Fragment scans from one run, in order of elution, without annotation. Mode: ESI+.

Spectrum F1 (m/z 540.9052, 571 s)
128.9534 | 21%
132.9800 | 18%
134.9934 | 16%
158.9584 | 18%
163.1030 | 13%
200.9511 | 100%
226.9527 | 15%
270.9661 | 15%
299.1247 | 16%
302.2202 | 12%
336.9200 | 14%
368.2084 | 14%
378.9207 | 21%
429.8375 | 15%
471.3711 | 12%
507.2347 | 19%
538.5964 | 12%
539.2525 | 17%

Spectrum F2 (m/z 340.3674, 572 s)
123.1136 | 62%
222.1576 | 28%
270.3052 | 100%
270.3281 | 45%
273.1758 | 49%
296.2905 | 29%
315.9529 | 17%
324.1739 | 47%
338.1710 | 39%
338.3430 | 42%

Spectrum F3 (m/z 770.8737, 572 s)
158.9649 | 26%
184.0734 | 100%
193.0777 | 11%
226.9532 | 70%
226.9950 | 13%
250.1317 | 11%
278.1487 | 11%
294.9491 | 18%
343.9044 | 12%
351.1687 | 14%
362.9283 | 38%
363.9216 | 13%
413.2697 | 12%
427.2756 | 12%
430.9098 | 21%
431.9202 | 22%
436.8646 | 13%
616.0733 | 14%

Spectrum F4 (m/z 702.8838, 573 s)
158.9631 | 21%
200.9516 | 13%
216.9261 | 13%
226.9509 | 100%
226.9946 | 10%
227.2435 | 8%
227.9461 | 9%
271.1200 | 8%
275.1326 | 8%
294.9433 | 20%
310.9245 | 9%
362.9287 | 42%
420.9059 | 9%
462.8803 | 10%
515.8770 | 8%
566.8735 | 9%
589.3626 | 8%
639.4019 | 8%

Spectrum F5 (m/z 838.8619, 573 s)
129.9883 | 17%
135.0050 | 22%
158.9613 | 16%
226.9510 | 75%
228.9719 | 18%
242.9194 | 17%
294.9360 | 29%
306.8810 | 18%
362.9237 | 100%
391.2497 | 19%
397.1172 | 17%
420.9222 | 16%
430.9081 | 63%
431.9278 | 16%
495.1827 | 17%
498.9035 | 25%
566.8898 | 20%
586.8481 | 16%

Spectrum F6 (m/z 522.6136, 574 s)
123.0802 | 55%
184.0702 | 100%
184.8757 | 58%
200.9438 | 75%
204.0982 | 43%
269.1084 | 59%
270.3112 | 67%
274.9148 | 33%
307.2193 | 33%
308.9379 | 40%
320.8636 | 37%
385.1953 | 48%
397.1728 | 63%
397.2243 | 48%
409.3538 | 61%
430.3946 | 48%
447.7417 | 43%
502.8516 | 58%

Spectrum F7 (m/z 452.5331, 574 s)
107.9650 | 68%
109.0472 | 68%
158.9613 | 65%
200.9545 | 47%
223.1015 | 100%
228.2677 | 57%
242.2809 | 50%
293.1723 | 62%
301.1624 | 84%
309.3263 | 51%
350.1357 | 71%
350.3108 | 68%
373.2357 | 87%
398.2523 | 62%
405.2089 | 37%
413.2674 | 54%
442.4555 | 43%
450.2930 | 68%

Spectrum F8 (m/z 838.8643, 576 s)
135.0054 | 14%
158.9681 | 23%
226.9522 | 85%
242.9264 | 14%
243.9573 | 14%
294.9367 | 21%
294.9650 | 19%
298.9329 | 19%
336.9474 | 16%
362.9274 | 100%
363.2086 | 13%
430.9185 | 42%
431.9291 | 24%
498.9013 | 26%
515.3499 | 15%
535.1166 | 15%
554.8942 | 15%
566.8854 | 16%

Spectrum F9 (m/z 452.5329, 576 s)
90.9760 | 87%
97.0950 | 95%
134.9962 | 84%
140.9594 | 34%
195.1020 | 87%
221.1120 | 50%
228.2654 | 100%
242.2847 | 62%
277.0614 | 33%
289.1796 | 91%
293.0744 | 28%
323.1467 | 69%
385.1695 | 66%
418.2615 | 81%

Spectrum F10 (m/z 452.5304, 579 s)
111.0791 | 93%
136.1131 | 62%
200.9496 | 69%
214.2532 | 84%
246.9820 | 62%
257.3026 | 64%
261.1799 | 100%
285.3312 | 96%
294.2308 | 69%
308.1910 | 67%
325.1212 | 91%
336.1619 | 82%
365.1953 | 69%
371.1687 | 85%
385.2320 | 76%
413.2665 | 53%
447.8909 | 33%
449.0161 | 38%

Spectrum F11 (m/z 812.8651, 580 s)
184.0700 | 100%
200.9538 | 42%
226.9503 | 28%
265.9717 | 18%
268.9398 | 16%
270.9802 | 16%
331.1887 | 18%
362.9359 | 21%
404.9190 | 52%
405.9360 | 18%
406.8909 | 19%
430.9076 | 20%
498.9118 | 17%
540.8956 | 19%
608.8788 | 17%
613.8044 | 17%
757.4889 | 19%
792.5938 | 17%

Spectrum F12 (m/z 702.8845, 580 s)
107.9675 | 10%
117.0966 | 10%
200.9468 | 9%
226.9513 | 100%
227.9519 | 12%
285.2538 | 9%
294.9306 | 14%
327.0942 | 8%
362.9238 | 41%
365.8535 | 8%
376.2422 | 9%
430.9145 | 11%
447.9203 | 12%
459.4118 | 10%
583.4612 | 10%
583.8795 | 8%
643.3156 | 9%
699.4233 | 10%

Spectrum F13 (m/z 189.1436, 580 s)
106.0631 | 24%
106.9236 | 15%
119.9785 | 16%
131.0779 | 15%
134.0962 | 100%
134.8737 | 8%
135.0971 | 20%
148.1130 | 16%
149.1180 | 59%
150.1195 | 30%
151.1316 | 13%
160.1077 | 20%
171.0989 | 13%
174.1109 | 15%

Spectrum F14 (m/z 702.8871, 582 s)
158.9652 | 20%
200.9663 | 9%
226.9495 | 100%
227.9532 | 15%
228.9484 | 8%
236.9152 | 8%
294.9404 | 12%
296.9883 | 7%
349.2844 | 7%
362.9278 | 13%
363.9344 | 16%
366.2795 | 8%
430.9191 | 8%
451.9005 | 8%
500.9135 | 11%
531.8802 | 7%
543.4722 | 7%
660.8065 | 7%

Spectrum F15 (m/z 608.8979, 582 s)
140.9593 | 20%
158.9692 | 15%
200.9527 | 47%
226.9519 | 17%
265.9619 | 17%
268.9443 | 14%
270.9771 | 30%
281.1008 | 16%
336.9259 | 100%
336.9865 | 14%
337.9419 | 19%
362.9182 | 14%
392.8585 | 16%
404.9061 | 51%
417.1753 | 18%
548.5784 | 13%
591.5016 | 14%
602.8722 | 17%

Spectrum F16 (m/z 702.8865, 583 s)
158.9623 | 25%
210.9933 | 9%
226.9502 | 100%
228.9567 | 9%
230.9365 | 9%
294.8614 | 9%
294.9408 | 35%
334.1129 | 8%
352.9080 | 10%
362.9250 | 24%
363.9336 | 8%
366.8957 | 8%
371.1776 | 9%
430.9113 | 12%
437.1798 | 8%
451.4296 | 9%
489.4069 | 8%
632.8463 | 10%

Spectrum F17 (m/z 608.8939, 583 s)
132.9570 | 15%
160.9724 | 19%
183.0590 | 17%
187.0495 | 17%
200.9507 | 100%
208.9516 | 20%
224.9363 | 22%
226.9495 | 44%
232.9217 | 14%
268.9386 | 27%
271.9037 | 19%
283.2696 | 14%
298.9112 | 16%
336.9233 | 39%
491.4431 | 18%
573.5073 | 22%
606.4059 | 16%
607.3891 | 14%

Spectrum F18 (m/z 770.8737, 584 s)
123.0405 | 15%
184.0716 | 69%
184.1053 | 18%
226.9508 | 100%
280.9065 | 15%
294.9367 | 30%
351.2054 | 15%
359.2171 | 17%
362.9232 | 66%
413.2627 | 15%
430.8427 | 15%
430.9084 | 68%
431.9113 | 16%
514.9011 | 15%
598.8071 | 15%
641.3712 | 14%
737.4135 | 15%
768.6117 | 16%

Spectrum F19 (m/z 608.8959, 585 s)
135.0004 | 7%
156.1385 | 8%
158.9632 | 11%
181.9540 | 8%
200.9506 | 100%
202.9597 | 9%
268.9403 | 7%
270.9769 | 9%
271.9793 | 9%
277.1334 | 8%
322.8596 | 7%
336.9245 | 18%
376.8432 | 8%
378.9091 | 9%
404.9126 | 8%
459.4229 | 8%
505.0229 | 10%
606.3892 | 10%

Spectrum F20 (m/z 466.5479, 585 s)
136.0220 | 55%
161.9841 | 41%
183.0618 | 51%
189.0528 | 45%
194.9374 | 54%
214.2581 | 71%
221.0610 | 57%
242.2858 | 100%
244.8433 | 45%
263.1219 | 48%
301.1278 | 47%
307.1460 | 53%
312.8752 | 46%
375.2494 | 62%
375.2802 | 73%
390.8365 | 43%
422.2503 | 50%
464.5174 | 46%

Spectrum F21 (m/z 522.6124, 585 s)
132.9938 | 76%
150.1272 | 68%
159.9590 | 57%
160.9649 | 57%
195.0958 | 82%
199.0912 | 68%
226.9518 | 79%
230.9275 | 67%
250.0557 | 60%
252.8771 | 100%
253.1050 | 72%
281.0967 | 73%
305.1820 | 82%
337.1063 | 68%
452.2632 | 57%
478.8409 | 68%
480.8070 | 66%
520.2982 | 65%

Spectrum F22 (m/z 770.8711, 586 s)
125.0041 | 13%
184.0716 | 30%
185.0705 | 13%
216.9260 | 14%
226.9511 | 100%
265.9573 | 13%
270.9765 | 13%
294.9384 | 21%
362.9213 | 56%
363.9332 | 13%
430.9089 | 29%
431.8531 | 13%
434.8734 | 14%
441.2912 | 26%
481.1603 | 14%
496.3169 | 15%
502.8781 | 13%
636.5063 | 15%

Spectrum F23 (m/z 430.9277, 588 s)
71.0677 | 8%
90.9763 | 15%
140.9613 | 12%
158.9630 | 100%
160.0396 | 16%
174.0132 | 11%
197.0801 | 10%
226.9502 | 58%
228.9448 | 8%
296.2096 | 10%
311.2931 | 18%
319.1158 | 14%
333.1170 | 9%
385.2188 | 13%
396.1780 | 10%
411.2688 | 8%
413.2569 | 17%
429.3200 | 22%

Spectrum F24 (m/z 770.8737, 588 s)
107.9712 | 14%
158.9646 | 10%
184.0714 | 27%
226.9490 | 100%
227.9522 | 17%
237.0740 | 9%
249.1628 | 12%
292.8658 | 10%
294.9452 | 29%
301.8951 | 11%
314.0062 | 10%
336.9236 | 11%
362.9247 | 65%
364.9202 | 15%
430.9108 | 15%
431.9289 | 12%
498.8877 | 14%
768.5741 | 15%

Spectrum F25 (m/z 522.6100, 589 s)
96.9223 | 63%
109.0972 | 51%
124.1114 | 88%
158.9564 | 67%
177.0243 | 70%
177.9762 | 64%
190.9238 | 56%
226.9488 | 100%
250.8780 | 59%
270.3148 | 73%
343.1147 | 73%
348.9157 | 85%
389.3117 | 73%
438.3796 | 69%
445.3618 | 55%
458.2382 | 52%
519.2823 | 60%
520.4122 | 53%

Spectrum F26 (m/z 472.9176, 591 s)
130.9979 | 9%
134.9983 | 8%
158.9696 | 13%
160.9626 | 11%
195.1406 | 15%
200.9490 | 100%
230.9793 | 10%
266.9683 | 15%
289.1589 | 11%
301.1526 | 9%
352.8714 | 7%
381.7975 | 10%
385.3132 | 14%
414.2494 | 15%
470.3398 | 14%
471.3423 | 15%

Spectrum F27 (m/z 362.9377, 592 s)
92.0536 | 23%
114.9742 | 23%
135.0008 | 25%
150.1325 | 24%
158.9643 | 100%
159.9670 | 31%
179.1459 | 54%
189.8725 | 23%
200.9551 | 27%
226.9507 | 58%
227.9619 | 21%
230.0520 | 20%
232.0486 | 30%
243.0474 | 31%
299.8592 | 37%
361.2731 | 22%

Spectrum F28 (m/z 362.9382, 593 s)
90.9774 | 30%
129.1052 | 22%
148.1177 | 25%
158.9638 | 100%
160.9678 | 17%
179.0667 | 22%
179.1307 | 30%
179.8132 | 22%
226.9526 | 45%
230.0588 | 38%
237.1052 | 27%
347.1564 | 20%
360.8985 | 20%
361.2502 | 20%

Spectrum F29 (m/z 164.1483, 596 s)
91.0500 | 11%
107.0693 | 8%
108.0729 | 9%
117.9769 | 6%
120.0797 | 34%
121.0874 | 23%
122.0935 | 7%
133.0837 | 9%
134.0956 | 68%
135.1029 | 100%
135.9505 | 3%
136.1052 | 27%
146.0950 | 18%
147.0926 | 6%
148.1118 | 34%
149.1193 | 31%
150.1194 | 11%

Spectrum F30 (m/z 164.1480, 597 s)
104.0619 | 6%
106.0631 | 8%
107.0862 | 9%
119.0581 | 9%
120.0804 | 33%
120.9636 | 9%
121.0869 | 19%
122.0935 | 7%
133.0884 | 8%
134.0961 | 98%
135.1028 | 100%
136.0086 | 5%
136.1080 | 41%
146.0957 | 21%
148.1139 | 30%
149.1186 | 45%
150.1252 | 5%
164.1442 | 21%

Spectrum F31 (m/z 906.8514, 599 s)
104.1020 | 19%
226.9480 | 100%
294.9332 | 16%
301.9016 | 20%
362.9221 | 65%
391.3279 | 16%
430.9125 | 62%
498.8927 | 25%
499.9149 | 16%
566.8903 | 23%
567.8817 | 34%
608.9346 | 16%
634.8712 | 30%
634.9081 | 22%
699.4725 | 22%
773.4406 | 15%
796.5019 | 18%
881.4908 | 16%

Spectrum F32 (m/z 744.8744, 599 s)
150.1221 | 16%
158.9665 | 23%
184.0673 | 14%
200.9521 | 54%
226.9479 | 69%
265.9766 | 23%
268.9721 | 17%
307.1212 | 14%
325.2200 | 18%
336.9219 | 100%
404.9102 | 53%
405.9259 | 20%
408.4036 | 14%
453.1010 | 15%
521.8694 | 15%
638.8428 | 17%
737.7963 | 16%
741.4551 | 13%

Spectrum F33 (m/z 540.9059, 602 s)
134.9982 | 8%
158.9679 | 9%
195.0988 | 9%
197.9781 | 9%
200.9521 | 100%
221.1175 | 11%
226.9512 | 25%
265.9642 | 15%
270.1054 | 8%
274.9151 | 9%
274.9712 | 9%
291.8758 | 8%
336.9351 | 9%
471.3457 | 11%
492.2692 | 8%
507.2801 | 11%
537.5952 | 10%
538.8418 | 11%

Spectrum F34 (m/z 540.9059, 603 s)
129.9866 | 9%
132.9733 | 13%
135.0067 | 12%
139.0687 | 9%
158.9573 | 9%
185.1149 | 12%
200.9529 | 100%
226.1839 | 11%
226.9507 | 13%
267.2033 | 11%
320.8510 | 15%
322.1428 | 10%
358.1409 | 15%
464.2066 | 12%
473.2895 | 10%
510.3661 | 10%
516.9832 | 12%
539.4030 | 12%

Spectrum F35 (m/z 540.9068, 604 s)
110.0288 | 11%
135.0057 | 11%
197.9790 | 17%
200.9520 | 100%
201.9546 | 19%
218.9722 | 11%
222.9066 | 17%
226.9540 | 22%
242.9456 | 11%
252.8785 | 10%
265.9662 | 11%
292.9082 | 11%
336.9218 | 10%
339.1795 | 10%
350.2941 | 12%
403.1906 | 11%
477.2640 | 12%
510.3260 | 16%

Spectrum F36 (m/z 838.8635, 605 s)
123.9433 | 24%
226.9519 | 94%
227.9559 | 19%
243.9418 | 22%
294.9424 | 26%
295.9503 | 17%
348.2292 | 20%
362.9276 | 100%
430.8463 | 17%
430.9139 | 88%
430.9642 | 18%
431.9204 | 22%
469.3656 | 22%
498.8986 | 37%
498.9738 | 17%
566.8889 | 28%
570.2874 | 17%
709.8036 | 22%

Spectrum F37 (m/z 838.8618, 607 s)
158.9624 | 23%
200.9603 | 13%
226.9472 | 73%
294.9457 | 22%
362.9236 | 100%
363.9326 | 26%
379.9174 | 16%
430.9128 | 87%
431.9042 | 15%
432.9327 | 15%
477.1836 | 12%
498.9048 | 57%
546.4354 | 11%
575.1201 | 12%
579.9651 | 11%
637.9340 | 11%
705.4872 | 15%
810.7659 | 13%

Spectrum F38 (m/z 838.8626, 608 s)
158.9663 | 13%
167.0921 | 13%
226.9509 | 43%
227.9385 | 11%
245.1173 | 14%
260.9473 | 11%
294.9376 | 23%
306.2467 | 11%
362.9225 | 59%
363.9283 | 14%
425.3681 | 11%
430.9102 | 100%
431.9200 | 12%
498.9048 | 14%
566.8831 | 23%
630.9653 | 11%
634.8645 | 11%
686.1573 | 11%

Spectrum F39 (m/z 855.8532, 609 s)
135.0050 | 21%
226.9533 | 100%
227.9521 | 19%
243.9397 | 18%
312.9244 | 19%
378.9048 | 34%
379.9125 | 33%
430.9079 | 61%
432.8423 | 20%
446.8886 | 18%
447.9011 | 31%
466.5408 | 21%
472.9234 | 20%
514.8816 | 32%
582.8698 | 34%
583.8759 | 20%
591.7371 | 19%
650.8668 | 23%

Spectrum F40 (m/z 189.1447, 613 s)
106.9026 | 12%
120.0804 | 11%
120.9675 | 9%
123.9184 | 5%
134.0952 | 100%
135.1054 | 16%
135.9036 | 8%
146.0920 | 9%
147.0920 | 10%
149.1166 | 11%
149.1411 | 8%
150.1188 | 12%
152.1529 | 5%
159.0892 | 10%
160.1100 | 12%
173.1006 | 11%
174.1213 | 7%
175.1411 | 12%

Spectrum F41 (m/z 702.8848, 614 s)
158.9620 | 11%
219.1653 | 6%
225.0647 | 6%
226.9509 | 100%
243.9485 | 6%
294.9389 | 16%
302.9886 | 8%
362.9245 | 31%
363.9381 | 5%
388.8598 | 5%
430.9197 | 9%
430.9521 | 6%
439.1586 | 5%
498.8385 | 6%
504.8528 | 6%
610.8667 | 5%
642.4248 | 6%
699.9837 | 6%

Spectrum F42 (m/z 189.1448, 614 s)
106.9026 | 13%
119.0728 | 11%
119.9671 | 11%
121.0792 | 10%
128.0622 | 13%
128.9605 | 9%
134.0943 | 100%
135.1046 | 16%
145.0859 | 10%
146.0728 | 9%
148.1095 | 13%
149.1180 | 54%
160.1114 | 12%
172.1175 | 10%
174.1161 | 12%
175.0806 | 10%
175.1188 | 11%
176.1355 | 9%

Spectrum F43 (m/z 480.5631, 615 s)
135.0558 | 68%
158.9587 | 75%
171.0669 | 70%
174.1260 | 87%
184.8811 | 73%
226.9496 | 80%
230.9214 | 70%
242.2839 | 73%
243.2793 | 70%
344.1436 | 83%
371.1623 | 83%
379.2693 | 75%
425.2531 | 77%
447.2574 | 92%
449.2546 | 100%
464.4829 | 90%
465.3712 | 70%
478.5055 | 78%

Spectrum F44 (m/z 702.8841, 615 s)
158.9644 | 14%
181.1290 | 7%
219.0987 | 7%
226.9517 | 100%
242.9454 | 7%
243.9390 | 15%
294.9445 | 13%
362.9263 | 35%
364.9243 | 7%
379.3798 | 7%
417.3307 | 7%
430.9109 | 12%
435.8972 | 8%
462.8654 | 7%
466.5318 | 7%
503.3361 | 7%
504.3725 | 6%
664.9378 | 9%

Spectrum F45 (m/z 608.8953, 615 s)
135.0033 | 8%
158.9617 | 14%
198.9826 | 8%
200.9519 | 100%
226.9537 | 14%
235.0539 | 9%
242.9237 | 8%
251.1406 | 9%
252.8846 | 9%
265.9619 | 9%
268.9530 | 9%
276.9492 | 9%
336.9264 | 12%
415.2436 | 10%
419.2152 | 8%
544.3321 | 8%
606.4019 | 12%
607.3947 | 16%

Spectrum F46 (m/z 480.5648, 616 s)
90.9723 | 77%
158.9645 | 72%
193.0838 | 100%
208.9412 | 81%
209.0793 | 84%
216.9242 | 88%
242.2866 | 86%
255.1334 | 98%
256.3110 | 56%
284.2936 | 75%
301.1465 | 61%
329.2577 | 63%
343.2045 | 93%
366.2118 | 96%
414.2627 | 70%
450.2192 | 72%
463.2122 | 70%
478.5103 | 88%

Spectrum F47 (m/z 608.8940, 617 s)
129.9868 | 14%
137.1323 | 15%
200.9505 | 100%
201.9517 | 19%
226.9499 | 36%
231.0892 | 13%
270.9768 | 27%
311.0035 | 13%
334.9704 | 14%
335.8743 | 18%
336.9248 | 62%
338.1102 | 13%
402.8552 | 16%
404.9130 | 24%
408.8410 | 15%
439.0238 | 14%
470.3202 | 14%
472.9034 | 18%

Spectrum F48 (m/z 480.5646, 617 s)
107.9636 | 80%
124.0477 | 69%
132.9854 | 81%
156.9213 | 48%
158.9672 | 59%
161.0896 | 75%
172.9787 | 72%
191.1046 | 77%
197.0672 | 77%
207.9099 | 77%
241.0201 | 67%
243.2870 | 52%
281.0984 | 63%
315.1447 | 78%
357.2040 | 58%
375.2593 | 100%
419.3094 | 75%
421.1657 | 53%

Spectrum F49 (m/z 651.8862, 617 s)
90.9753 | 12%
158.9644 | 19%
174.9553 | 24%
197.0952 | 15%
226.9505 | 100%
227.9565 | 13%
243.9391 | 30%
263.8891 | 15%
268.0109 | 11%
268.9044 | 11%
310.9193 | 14%
311.9202 | 14%
362.9252 | 11%
377.0155 | 11%
447.8959 | 11%
531.8590 | 13%
621.4124 | 11%
648.5063 | 11%

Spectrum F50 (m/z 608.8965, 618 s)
118.0591 | 17%
129.9836 | 20%
135.0009 | 18%
158.9631 | 34%
200.9517 | 100%
206.1627 | 18%
226.9505 | 34%
247.1822 | 16%
267.1184 | 22%
270.9746 | 28%
283.2574 | 18%
336.9290 | 27%
343.1674 | 28%
391.4441 | 17%
425.7599 | 15%
471.3476 | 16%
499.2096 | 15%
539.3978 | 16%

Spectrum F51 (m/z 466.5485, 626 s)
128.9567 | 63%
155.0649 | 62%
158.9651 | 89%
193.0071 | 84%
226.9475 | 59%
242.2810 | 100%
251.1227 | 62%
293.1351 | 62%
329.2481 | 62%
331.1974 | 79%
333.1706 | 82%
344.9704 | 65%
358.1421 | 65%
399.2095 | 32%
405.2404 | 77%
427.3114 | 58%
464.3798 | 45%
464.7401 | 37%

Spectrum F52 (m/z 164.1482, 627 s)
106.0630 | 11%
107.0730 | 16%
115.0553 | 8%
117.0707 | 7%
120.0790 | 32%
121.0872 | 14%
131.0687 | 7%
133.0784 | 7%
134.0961 | 71%
135.1040 | 100%
135.1298 | 6%
136.1060 | 18%
146.0950 | 6%
147.0881 | 7%
148.1096 | 22%
149.1200 | 8%
150.1249 | 6%
162.1087 | 7%

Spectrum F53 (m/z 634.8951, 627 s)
158.9642 | 23%
159.9671 | 6%
160.9654 | 4%
175.9645 | 6%
200.9541 | 8%
226.9530 | 100%
227.0043 | 6%
238.1361 | 5%
287.8849 | 4%
294.9363 | 17%
298.9948 | 4%
300.9976 | 4%
310.9255 | 5%
362.9263 | 5%
437.1606 | 5%
488.3657 | 5%
592.4849 | 5%
602.3498 | 7%

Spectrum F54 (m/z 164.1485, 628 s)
117.0640 | 8%
118.0609 | 8%
120.0796 | 30%
121.0896 | 11%
122.0891 | 7%
130.0659 | 7%
133.0857 | 8%
134.0706 | 6%
134.0959 | 59%
134.1305 | 7%
135.1035 | 100%
136.1053 | 12%
146.0734 | 7%
147.0923 | 8%
148.1120 | 20%
149.1202 | 42%
150.1241 | 14%
160.1107 | 6%

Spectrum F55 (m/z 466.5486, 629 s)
104.1106 | 41%
107.9654 | 52%
158.9644 | 100%
159.9672 | 51%
194.1137 | 51%
195.0938 | 41%
197.9816 | 49%
237.1085 | 52%
239.1724 | 43%
242.2880 | 46%
243.2803 | 46%
265.9520 | 40%
333.1691 | 53%
345.1611 | 42%
357.1506 | 42%
403.2618 | 42%
410.0684 | 54%
464.5406 | 41%

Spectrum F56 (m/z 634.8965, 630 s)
114.8826 | 7%
158.9652 | 25%
226.9520 | 100%
227.9590 | 7%
234.8922 | 6%
265.9457 | 6%
294.9395 | 12%
298.0188 | 7%
336.9471 | 6%
366.9128 | 7%
394.8894 | 6%
430.9151 | 6%
439.2359 | 6%
476.8767 | 6%
569.3811 | 8%
570.3785 | 6%
633.1378 | 6%
633.3102 | 7%

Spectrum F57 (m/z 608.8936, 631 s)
111.1145 | 14%
135.0026 | 11%
158.9650 | 17%
200.9516 | 100%
202.9571 | 11%
226.9538 | 21%
239.0917 | 12%
257.0306 | 12%
268.9344 | 10%
270.9775 | 11%
336.9257 | 19%
337.9329 | 13%
349.1239 | 13%
362.9197 | 10%
408.2798 | 14%
416.8739 | 11%
519.2144 | 10%
607.3834 | 10%

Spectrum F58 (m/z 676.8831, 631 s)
158.9628 | 55%
200.9498 | 100%
226.9473 | 30%
230.9307 | 15%
265.9573 | 26%
266.9615 | 14%
268.9389 | 14%
289.1519 | 14%
319.2156 | 14%
336.9216 | 58%
339.0374 | 16%
362.9272 | 16%
395.8971 | 15%
404.9075 | 15%
406.9579 | 17%
467.5295 | 16%
507.8988 | 16%
673.5539 | 21%

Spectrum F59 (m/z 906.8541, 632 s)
158.9645 | 14%
159.9719 | 14%
226.9496 | 100%
294.9393 | 24%
362.9190 | 45%
401.9393 | 14%
430.9112 | 81%
431.9534 | 19%
437.1766 | 14%
498.8992 | 58%
535.3415 | 13%
563.8176 | 14%
566.8833 | 27%
623.1872 | 13%
694.8451 | 14%
702.8564 | 16%
788.5374 | 13%
838.8523 | 13%

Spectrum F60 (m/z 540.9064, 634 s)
138.0711 | 12%
158.9637 | 9%
197.9767 | 8%
200.0289 | 9%
200.9517 | 100%
202.9698 | 8%
203.0804 | 10%
226.9440 | 11%
265.9595 | 12%
267.0577 | 10%
267.1097 | 14%
267.9659 | 11%
286.8505 | 9%
292.2349 | 10%
340.8867 | 9%
469.3462 | 9%
499.3006 | 10%
538.6099 | 8%

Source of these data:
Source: Acropora yongei
Acquired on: maXis
Material: coral tissue extract
Method: C18 UPLC, positive ESI, maXis Q-TOF
Extract: 70% methanol
Data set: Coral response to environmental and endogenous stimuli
